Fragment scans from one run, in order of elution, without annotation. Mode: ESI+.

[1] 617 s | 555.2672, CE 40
strong (>30%): 198.9745 463.2197 555.2653
medium (5-30%): 90.9773 124.9377 215.0926
weak (<5%): 215.0657 220.9354 288.9217 300.9661 350.8932 418.8797 464.2221 537.2563

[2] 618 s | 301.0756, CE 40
strong (>30%): 301.0779
medium (5-30%): 245.0773 283.2818

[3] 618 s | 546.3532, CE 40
strong (>30%): 86.0970 146.9818 487.2797 546.3469
medium (5-30%): 57.0343 57.0707 71.0737 71.0862 85.1017 95.0861 104.1074 214.2135 341.3054 488.2834

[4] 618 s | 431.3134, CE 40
strong (>30%): 90.9771 158.9643 226.9517
medium (5-30%): 431.3133
weak (<5%): 214.1579 227.9550

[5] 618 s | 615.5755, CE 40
strong (>30%): 68.3854 68.3901 300.9648

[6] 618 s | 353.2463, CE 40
strong (>30%): 56.9656 80.9483 90.9770 300.9740 321.2093 339.2195
medium (5-30%): 81.0708 83.0860 158.9651 216.9248 226.9525 321.2457

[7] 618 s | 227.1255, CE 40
strong (>30%): 90.9770
medium (5-30%): 158.9642
weak (<5%): 227.1249

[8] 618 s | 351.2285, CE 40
strong (>30%): 351.2265
medium (5-30%): 90.9773 319.1945 337.2053
weak (<5%): 56.9656 97.9679 216.8183 218.8694 220.9356 282.9052 300.9662 319.2372 320.1964 338.2067

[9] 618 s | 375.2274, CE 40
strong (>30%): 375.2272
weak (<5%): 73.0474 90.9771 91.0578 91.8838 238.9068 243.8033 279.2183 283.7628 300.9587 301.2128 315.2382 333.2480 361.0258

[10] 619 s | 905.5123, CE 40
strong (>30%): 286.9906 905.5110
medium (5-30%): 124.9378 268.9792
weak (<5%): 67.0549 69.0704 81.0702 95.0858 142.9484 300.9604 305.0001 461.2039 463.2197 623.4958

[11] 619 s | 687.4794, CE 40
strong (>30%): 687.4788
medium (5-30%): 300.9673
weak (<5%): 74.9459 81.0700 335.2208 336.3787 351.2136 380.0202 608.0947

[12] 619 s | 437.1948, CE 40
strong (>30%): 301.2116 437.1918
medium (5-30%): 90.9772 300.9554 369.1990
weak (<5%): 64.9779 95.0852 158.9633 301.2518 302.2125

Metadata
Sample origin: Triticum aestivum
Mass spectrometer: Thermo Q Exactive HF-X Orbitrap
Method: positive polarity, C18
Strain: Zhoumai 22
Material: grain
Extract: 80% methanol
Run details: sample source: wheat grains; cultivar: ZM22
Title: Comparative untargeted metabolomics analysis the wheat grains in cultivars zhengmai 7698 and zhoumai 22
